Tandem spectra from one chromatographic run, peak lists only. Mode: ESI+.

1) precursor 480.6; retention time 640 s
LARGE (above 50% of base peak): 480.5
SMALL (below 10%): 172.1,184.9,238.8,242.3,339.2,353.3,364.7,411.1,413.3,442.2,442.3,478.5,480.4

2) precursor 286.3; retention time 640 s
LARGE (above 50% of base peak): 286.3
MEDIUM (10-50%): 284.3
SMALL (below 10%): 45.3,93.7,102.3,144.0,219.9,220.9,243.5,244.1,255.0,268.3,272.2,284.3

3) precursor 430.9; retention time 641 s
LARGE (above 50% of base peak): 227.0
MEDIUM (10-50%): 159.0,228.0,429.3
SMALL (below 10%): 252.9,311.3,320.9,362.9,431.2

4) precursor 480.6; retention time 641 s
LARGE (above 50% of base peak): 480.5
SMALL (below 10%): 128.9,154.1,216.9,227.0,242.3,256.3,280.9,323.2,333.8,417.0,419.7,441.3,465.7

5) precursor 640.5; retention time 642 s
LARGE (above 50% of base peak): 640.4
SMALL (below 10%): 226.9,283.3,294.9,430.9,447.3,507.1,574.2,637.4,638.0,638.5,638.6,638.7,640.6

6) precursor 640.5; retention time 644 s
LARGE (above 50% of base peak): 640.4
SMALL (below 10%): 67.8,231.2,284.3,364.9,371.2,471.0,544.7,554.9,606.5,629.8,638.0,638.5,640.5

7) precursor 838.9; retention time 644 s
LARGE (above 50% of base peak): 227.0
MEDIUM (10-50%): 159.0,307.9,362.9,430.9,498.9,540.8,550.7,566.9,568.9,634.9,702.9,770.9,838.8

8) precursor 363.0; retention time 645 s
LARGE (above 50% of base peak): 159.0,227.0
MEDIUM (10-50%): 52.0,91.0,139.2,229.0,361.2,363.2
SMALL (below 10%): 110.1,133.7,294.2,316.2,317.2,346.9

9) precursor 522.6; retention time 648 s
LARGE (above 50% of base peak): 522.6
MEDIUM (10-50%): 320.9,388.9
SMALL (below 10%): 87.1,95.9,184.9,270.3,321.3,321.9,456.8,462.9,519.8,520.3,520.6

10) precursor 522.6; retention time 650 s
LARGE (above 50% of base peak): 522.6
MEDIUM (10-50%): 184.9,252.9,388.8,520.6
SMALL (below 10%): 115.5,207.0,214.2,226.9,250.9,362.9,391.3,456.8,520.6

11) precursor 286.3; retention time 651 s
LARGE (above 50% of base peak): 286.3
MEDIUM (10-50%): 284.3,284.3
SMALL (below 10%): 77.2,110.9,153.8,220.9,229.6,243.9,244.1,251.1,261.9,268.3,286.4

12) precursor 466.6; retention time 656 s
LARGE (above 50% of base peak): 466.5
MEDIUM (10-50%): 158.1,227.0,242.2,457.4,463.8,464.5
SMALL (below 10%): 165.8,201.0,240.1,243.3,352.8,449.5,466.3

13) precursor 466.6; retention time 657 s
LARGE (above 50% of base peak): 466.5
MEDIUM (10-50%): 464.5,466.3
SMALL (below 10%): 159.0,242.3,270.3,284.8,285.2,304.2,380.4,399.2,430.9,456.8,466.4

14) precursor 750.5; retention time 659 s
LARGE (above 50% of base peak): 709.4,710.4,711.4
MEDIUM (10-50%): 226.9,712.4
SMALL (below 10%): 159.0,693.3,695.4,713.4,746.9

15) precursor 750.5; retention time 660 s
LARGE (above 50% of base peak): 709.4,711.4
MEDIUM (10-50%): 710.4,712.4
SMALL (below 10%): 653.3,693.3

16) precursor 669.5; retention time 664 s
LARGE (above 50% of base peak): 669.5
MEDIUM (10-50%): 227.0
SMALL (below 10%): 159.0,294.9,362.9,430.9,431.9,498.9,566.9,602.4,667.4,667.5,669.1,669.9

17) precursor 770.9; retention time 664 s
LARGE (above 50% of base peak): 227.0,498.9
MEDIUM (10-50%): 159.0,235.1,362.9,417.0,430.9,473.1,499.9,566.9,702.9
SMALL (below 10%): 62.2,254.3,474.1

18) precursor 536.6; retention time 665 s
LARGE (above 50% of base peak): 536.6
MEDIUM (10-50%): 284.3,430.9
SMALL (below 10%): 159.0,203.6,223.1,250.0,254.3,336.9,375.1,436.5,499.3,533.8,536.3

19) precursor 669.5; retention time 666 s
LARGE (above 50% of base peak): 669.5
MEDIUM (10-50%): 227.0,362.9
SMALL (below 10%): 159.0,210.5,283.3,311.3,430.9,432.9,498.9,666.6,668.0,669.7,669.7

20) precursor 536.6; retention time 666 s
LARGE (above 50% of base peak): 536.6
MEDIUM (10-50%): 284.3
SMALL (below 10%): 49.1,150.5,198.0,264.9,285.3,294.9,299.0,454.8,492.5,521.6,533.3,534.6

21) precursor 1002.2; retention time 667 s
LARGE (above 50% of base peak): 226.9,494.6
MEDIUM (10-50%): 159.0,320.9,326.9,430.9,439.9,495.6,496.6,498.9,702.9,838.8
SMALL (below 10%): 362.9,935.8

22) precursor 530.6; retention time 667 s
LARGE (above 50% of base peak): 530.5
MEDIUM (10-50%): 159.0,227.0,530.4
SMALL (below 10%): 75.7,149.1,171.5,238.5,308.3,334.8,359.2,362.9,528.5,530.9

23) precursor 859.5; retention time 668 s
LARGE (above 50% of base peak): 859.4
MEDIUM (10-50%): 226.9,315.2,352.3,362.9,438.5,709.4,857.7
SMALL (below 10%): 442.3,456.9,515.9,611.5,620.3,838.9

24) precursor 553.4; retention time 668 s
LARGE (above 50% of base peak): 497.3
MEDIUM (10-50%): 441.2,498.3,499.3,508.5
SMALL (below 10%): 158.0,254.3,443.2,550.6,550.6,551.6,553.4,553.4,553.6

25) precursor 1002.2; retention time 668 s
LARGE (above 50% of base peak): 494.6
MEDIUM (10-50%): 226.9,430.9,466.5,495.6,566.9,702.9
SMALL (below 10%): 294.9,341.3,456.8,472.3,521.0,624.8,772.9

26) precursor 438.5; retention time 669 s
LARGE (above 50% of base peak): 438.5
SMALL (below 10%): 148.9,156.9,184.9,199.1,205.1,214.3,215.3,242.3,251.2,285.3,338.3,371.2,438.3

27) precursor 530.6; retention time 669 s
LARGE (above 50% of base peak): 530.5
MEDIUM (10-50%): 159.0,226.9
SMALL (below 10%): 140.3,205.8,240.1,315.0,417.4,430.9,473.3,498.9,528.6,530.3,530.4

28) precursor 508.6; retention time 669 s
LARGE (above 50% of base peak): 508.5
MEDIUM (10-50%): 256.3
SMALL (below 10%): 209.1,235.8,253.1,257.3,284.3,341.4,371.2,396.3,505.5,508.3,508.7,509.0

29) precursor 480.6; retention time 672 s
LARGE (above 50% of base peak): 480.5
SMALL (below 10%): 102.7,159.0,214.3,314.3,325.3,356.2,376.4,413.2,441.3,445.3,477.2,477.5,478.8

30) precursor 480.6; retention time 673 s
LARGE (above 50% of base peak): 480.6
SMALL (below 10%): 145.1,146.1,228.2,243.9,256.3,289.8,346.8,372.2,414.3,446.7,447.2,478.4,480.4

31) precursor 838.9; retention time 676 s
LARGE (above 50% of base peak): 227.0
MEDIUM (10-50%): 159.0,294.9,362.9,430.9,566.9,634.9,702.9
SMALL (below 10%): 282.3,498.9,703.9,770.9,838.7,838.9

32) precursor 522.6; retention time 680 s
LARGE (above 50% of base peak): 522.6
MEDIUM (10-50%): 252.9,270.2,320.9,388.8,520.4,520.6
SMALL (below 10%): 184.9,270.3,271.2,298.3,395.2,457.4,522.4

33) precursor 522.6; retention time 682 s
LARGE (above 50% of base peak): 522.6
MEDIUM (10-50%): 184.9,227.0,270.2,388.9,520.4,520.6
SMALL (below 10%): 298.3,299.3,320.9,385.2,456.8,520.3,522.4

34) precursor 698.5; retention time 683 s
LARGE (above 50% of base peak): 698.5
MEDIUM (10-50%): 227.0,362.9,430.9,498.9,566.9
SMALL (below 10%): 115.1,159.0,311.3,430.1,430.8,634.9,696.0,696.7

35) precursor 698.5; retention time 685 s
LARGE (above 50% of base peak): 698.5
MEDIUM (10-50%): 159.0,227.0,362.9,430.9,498.9,566.9
SMALL (below 10%): 145.1,230.9,294.9,431.9,434.5,634.9,696.5

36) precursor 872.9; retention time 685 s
LARGE (above 50% of base peak): 227.0
MEDIUM (10-50%): 286.6,362.9,380.4,430.9,464.9,488.9,494.6,498.9,566.9,634.9,702.9,704.9,869.6

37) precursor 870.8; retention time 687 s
LARGE (above 50% of base peak): 226.9
MEDIUM (10-50%): 159.0,242.9,362.9,365.1,430.9,431.0,437.4,494.6,498.9,566.9,702.8,737.1,838.9

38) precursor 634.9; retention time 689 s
LARGE (above 50% of base peak): 227.0,362.9,430.9
MEDIUM (10-50%): 159.0,228.0,294.9,431.9,498.9,632.6
SMALL (below 10%): 354.3,363.9,566.9,632.4,633.4

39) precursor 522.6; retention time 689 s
LARGE (above 50% of base peak): 522.6
MEDIUM (10-50%): 481.5,520.6
SMALL (below 10%): 135.0,227.0,229.0,270.3,282.3,284.0,311.3,320.9,330.8,460.4,499.3

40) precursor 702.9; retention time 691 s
LARGE (above 50% of base peak): 227.0,430.9,699.0
MEDIUM (10-50%): 159.0,362.9,363.9,399.2,432.9,498.9,566.9,670.0,699.5,700.0,700.5

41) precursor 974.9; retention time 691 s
LARGE (above 50% of base peak): 227.0
MEDIUM (10-50%): 362.9,430.9,438.5,494.6,498.9,566.9,634.9,702.9,770.8,771.8,838.8,971.6,972.6

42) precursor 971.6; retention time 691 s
LARGE (above 50% of base peak): 227.0
MEDIUM (10-50%): 159.0,294.9,362.9,430.9,537.2,566.9,702.9,770.9,771.8,838.8,971.5
SMALL (below 10%): 45.8,303.1

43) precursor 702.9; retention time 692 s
LARGE (above 50% of base peak): 159.0,227.0,362.9,430.9
MEDIUM (10-50%): 228.0,294.9,345.2,494.6,498.9,566.9,699.0,699.5,700.0,701.4

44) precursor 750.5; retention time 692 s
LARGE (above 50% of base peak): 709.4,711.4
MEDIUM (10-50%): 227.0,710.4,712.4
SMALL (below 10%): 494.6,693.3,713.4,746.8,747.9,750.4

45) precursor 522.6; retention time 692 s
LARGE (above 50% of base peak): 522.6
MEDIUM (10-50%): 520.6
SMALL (below 10%): 132.0,220.1,227.0,252.9,270.3,270.3,284.3,320.9,368.4,430.9,443.7,480.5

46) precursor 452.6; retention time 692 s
LARGE (above 50% of base peak): 452.5
MEDIUM (10-50%): 362.9
SMALL (below 10%): 136.4,159.0,191.0,200.9,226.9,243.3,258.3,259.0,261.0,373.0,385.2,434.4

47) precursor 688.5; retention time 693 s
LARGE (above 50% of base peak): 688.4
SMALL (below 10%): 227.0,228.2,415.2,420.9,430.9,432.2,434.2,460.2,634.9,672.7,685.4,685.6,686.4

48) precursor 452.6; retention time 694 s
LARGE (above 50% of base peak): 452.5
MEDIUM (10-50%): 227.0
SMALL (below 10%): 125.1,159.0,191.0,207.9,229.3,230.3,300.3,301.2,364.4,383.1,385.3,445.8

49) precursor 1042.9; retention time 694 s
LARGE (above 50% of base peak): 226.9,430.9
MEDIUM (10-50%): 159.0,294.9,362.9,495.6,500.0,536.6,634.9,770.9,838.8,906.8,974.8,1028.6

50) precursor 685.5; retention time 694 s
LARGE (above 50% of base peak): 685.4
MEDIUM (10-50%): 159.0,165.1,166.0,226.9,432.2,683.4
SMALL (below 10%): 149.1,162.9,293.0,415.2,430.9,566.9,603.4

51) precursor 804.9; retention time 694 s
LARGE (above 50% of base peak): 227.0
MEDIUM (10-50%): 159.0,228.0,229.0,294.9,362.9,365.1,430.9,498.9,566.9,634.9,702.9,710.2,769.5

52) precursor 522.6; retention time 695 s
LARGE (above 50% of base peak): 522.6
MEDIUM (10-50%): 184.9,226.9,320.9,520.6,520.6
SMALL (below 10%): 270.3,283.1,285.3,301.2,345.8,388.9,472.9,480.5

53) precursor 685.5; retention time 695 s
LARGE (above 50% of base peak): 159.0,685.4
MEDIUM (10-50%): 218.5,226.9,233.1,379.9,380.2,388.0,432.2,502.0,634.4,650.4,669.4,683.4

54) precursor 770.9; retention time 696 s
LARGE (above 50% of base peak): 227.0,430.9,498.9
MEDIUM (10-50%): 159.0,362.9,431.9,566.9,567.9,634.9,702.9,770.9
SMALL (below 10%): 363.9,499.9,636.9

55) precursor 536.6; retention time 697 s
LARGE (above 50% of base peak): 536.6
MEDIUM (10-50%): 282.3
SMALL (below 10%): 221.1,254.3,270.3,284.3,285.3,336.9,452.8,471.8,482.5,498.9,533.3,533.5

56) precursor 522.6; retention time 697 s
LARGE (above 50% of base peak): 522.6
MEDIUM (10-50%): 184.9,270.3,271.3,284.3,520.6
SMALL (below 10%): 144.1,148.9,481.5,493.6,508.2,519.3,519.5,522.7

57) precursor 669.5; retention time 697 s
LARGE (above 50% of base peak): 227.0
MEDIUM (10-50%): 159.0,362.9,430.9,498.9,669.5
SMALL (below 10%): 147.0,148.4,178.8,282.3,329.1,538.6,667.5,669.7

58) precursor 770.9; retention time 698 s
LARGE (above 50% of base peak): 159.0,227.0,430.9,498.9,566.9
MEDIUM (10-50%): 294.9,362.9,567.9,634.9,635.9,702.9
SMALL (below 10%): 228.0,636.9,770.9

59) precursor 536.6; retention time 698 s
LARGE (above 50% of base peak): 536.6
MEDIUM (10-50%): 226.9,284.3,534.6
SMALL (below 10%): 109.1,240.3,268.3,271.1,282.3,351.9,450.5,533.8,534.4,536.3

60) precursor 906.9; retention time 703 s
LARGE (above 50% of base peak): 227.0
MEDIUM (10-50%): 159.0,294.9,362.9,430.9,498.9,634.9,702.9,770.9
SMALL (below 10%): 161.3,228.0,431.9,566.9,906.8

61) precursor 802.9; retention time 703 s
LARGE (above 50% of base peak): 227.0
MEDIUM (10-50%): 159.0,184.3,362.9,430.9,498.9,566.9,770.9
SMALL (below 10%): 271.0,294.9,383.2,530.8,699.4,799.5

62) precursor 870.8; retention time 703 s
LARGE (above 50% of base peak): 227.0
MEDIUM (10-50%): 159.0,167.1,362.9,430.9,432.9,566.9,867.6,870.7
SMALL (below 10%): 150.3,343.2,398.8,542.8,599.9

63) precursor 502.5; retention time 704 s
LARGE (above 50% of base peak): 502.5
MEDIUM (10-50%): 227.0
SMALL (below 10%): 103.7,109.8,184.9,228.0,269.8,314.4,399.8,438.2,499.4,500.3,500.5,502.4

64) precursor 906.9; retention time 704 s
LARGE (above 50% of base peak): 227.0
MEDIUM (10-50%): 294.9,362.9,430.9,498.9,566.9,634.9,702.9,770.9,838.8
SMALL (below 10%): 159.0,369.3,752.8,771.9

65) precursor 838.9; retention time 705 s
LARGE (above 50% of base peak): 227.0
MEDIUM (10-50%): 159.0,228.0,362.9,430.9,498.9,566.9,634.9,702.9,770.8
SMALL (below 10%): 567.9,568.9,703.9,838.6

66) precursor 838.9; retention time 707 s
LARGE (above 50% of base peak): 227.0,566.9
MEDIUM (10-50%): 159.0,362.9,430.9,498.9,634.9,702.9,703.9,770.9,838.8
SMALL (below 10%): 201.0,636.9,706.7

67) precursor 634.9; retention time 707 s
LARGE (above 50% of base peak): 159.0,227.0,362.9,430.9
MEDIUM (10-50%): 294.9,311.3,431.9,498.9,499.8,631.4,633.4
SMALL (below 10%): 51.7,243.2,373.2

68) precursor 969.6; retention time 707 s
LARGE (above 50% of base peak): 362.9,494.6
MEDIUM (10-50%): 159.0,227.0,430.9,495.6,498.9,702.9,838.8,967.6,969.5,969.7
SMALL (below 10%): 639.3,967.7

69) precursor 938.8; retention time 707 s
LARGE (above 50% of base peak): 227.0
MEDIUM (10-50%): 159.0,201.0,362.9,430.9,498.9,566.9,634.9,702.9,721.2,770.9,771.0,830.8,935.6

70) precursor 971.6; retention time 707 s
LARGE (above 50% of base peak): 227.0,494.6
MEDIUM (10-50%): 294.9,362.9,430.9,495.6,566.9,702.9,770.8,838.8,969.5,971.6
SMALL (below 10%): 634.9,967.7

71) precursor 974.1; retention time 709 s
LARGE (above 50% of base peak): 494.6
MEDIUM (10-50%): 159.0,226.9,294.9,362.9,430.9,495.6,496.6,498.9,566.9,634.9,702.9,838.8,906.8

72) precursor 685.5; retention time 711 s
LARGE (above 50% of base peak): 685.4
SMALL (below 10%): 159.0,227.0,230.9,362.9,380.3,447.3,498.9,499.9,587.5,652.2,680.6,683.4,685.6

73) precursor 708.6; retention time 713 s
LARGE (above 50% of base peak): 439.2,495.3,551.3,663.5,708.5
MEDIUM (10-50%): 159.0,430.9,440.2,496.3,552.3,607.4,608.4,664.5,705.5

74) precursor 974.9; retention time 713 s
LARGE (above 50% of base peak): 227.0,362.9,494.6
MEDIUM (10-50%): 159.0,228.0,294.9,309.1,430.9,566.9,702.9,770.9,838.8,906.8,971.6

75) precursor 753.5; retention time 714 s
LARGE (above 50% of base peak): 685.4,686.4
MEDIUM (10-50%): 159.0,687.4,709.4,710.4,711.4,712.4,753.4
SMALL (below 10%): 93.1,94.1,362.9,694.3,713.4

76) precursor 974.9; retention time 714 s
LARGE (above 50% of base peak): 227.0
MEDIUM (10-50%): 362.9,430.9,494.6,566.9,634.9,702.9,703.9,770.9,838.8
SMALL (below 10%): 294.9,315.2,495.6,771.8

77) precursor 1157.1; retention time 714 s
LARGE (above 50% of base peak): 494.6
MEDIUM (10-50%): 227.0,495.6
SMALL (below 10%): 199.2,294.9,362.9,364.3,494.5,496.6,515.9,685.4,686.4,978.4,1157.0

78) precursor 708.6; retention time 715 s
LARGE (above 50% of base peak): 663.5,708.5
MEDIUM (10-50%): 439.2,495.3,496.3,551.3,607.4,664.5
SMALL (below 10%): 383.1,440.2,497.3,552.3,608.4,665.5

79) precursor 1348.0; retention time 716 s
LARGE (above 50% of base peak): 685.4
MEDIUM (10-50%): 226.9,686.4,687.4,1347.9
SMALL (below 10%): 294.9,498.9,685.5,689.4,703.4

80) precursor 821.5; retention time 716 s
LARGE (above 50% of base peak): 685.4
MEDIUM (10-50%): 159.0,242.9,686.4,687.4
SMALL (below 10%): 159.1,160.1,161.1,163.1,227.0,488.3,498.9,690.7,821.6

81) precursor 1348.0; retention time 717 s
LARGE (above 50% of base peak): 685.4,686.4
MEDIUM (10-50%): 1347.9
SMALL (below 10%): 227.0,687.4

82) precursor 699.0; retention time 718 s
LARGE (above 50% of base peak): 227.0
MEDIUM (10-50%): 159.0,362.9,430.9,498.9,566.9,699.0
SMALL (below 10%): 294.9,311.3,352.9,496.3,634.9,685.4,699.4

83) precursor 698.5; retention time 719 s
LARGE (above 50% of base peak): 227.0
MEDIUM (10-50%): 159.0,362.9,430.9,498.9,566.9,698.5
SMALL (below 10%): 146.5,243.9,391.1,425.1,563.4,567.9,695.5

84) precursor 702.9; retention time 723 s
LARGE (above 50% of base peak): 227.0,430.9
MEDIUM (10-50%): 159.0,294.0,294.9,362.9,431.0,439.2,498.9,566.9,634.9,699.0,701.4,702.9

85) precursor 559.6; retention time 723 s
LARGE (above 50% of base peak): 559.5
MEDIUM (10-50%): 227.0,559.4
SMALL (below 10%): 85.7,172.1,217.6,404.2,429.2,430.9,517.5,526.3,557.5,557.6,557.9

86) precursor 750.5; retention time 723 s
LARGE (above 50% of base peak): 685.4,709.4,710.4
MEDIUM (10-50%): 227.0,362.9,495.3,686.4,693.3,695.3,711.4,712.4,743.3,746.9,747.9

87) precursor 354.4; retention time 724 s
LARGE (above 50% of base peak): 354.4
MEDIUM (10-50%): 284.3,288.9
SMALL (below 10%): 110.1,159.0,202.2,216.9,257.2,266.3,269.3,282.3,289.1,352.3,354.1

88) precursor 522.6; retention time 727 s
LARGE (above 50% of base peak): 522.6
MEDIUM (10-50%): 320.9,520.6
SMALL (below 10%): 119.1,216.9,227.0,252.9,270.3,282.0,385.2,504.5,519.3,522.7,522.7

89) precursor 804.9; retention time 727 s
LARGE (above 50% of base peak): 146.1,226.9
MEDIUM (10-50%): 159.0,362.9,430.9,498.9,634.9,734.8,800.7
SMALL (below 10%): 97.1,364.0,566.9,664.8,802.8

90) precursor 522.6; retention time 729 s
LARGE (above 50% of base peak): 522.6
MEDIUM (10-50%): 520.6
SMALL (below 10%): 95.1,228.2,298.3,310.3,317.0,322.9,330.8,362.9,390.1,450.4,485.8,515.0

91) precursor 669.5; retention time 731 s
LARGE (above 50% of base peak): 226.9,629.4,630.4
MEDIUM (10-50%): 126.9,159.0,294.9,362.9,430.9,431.9,498.9,631.4,634.9,665.4,669.5

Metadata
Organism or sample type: Cyanobacteria
MS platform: maXis
Preparation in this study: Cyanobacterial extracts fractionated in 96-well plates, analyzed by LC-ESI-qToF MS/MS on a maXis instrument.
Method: LC-ESI-qToF MS/MS, maXis
Data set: Cyanobacteria
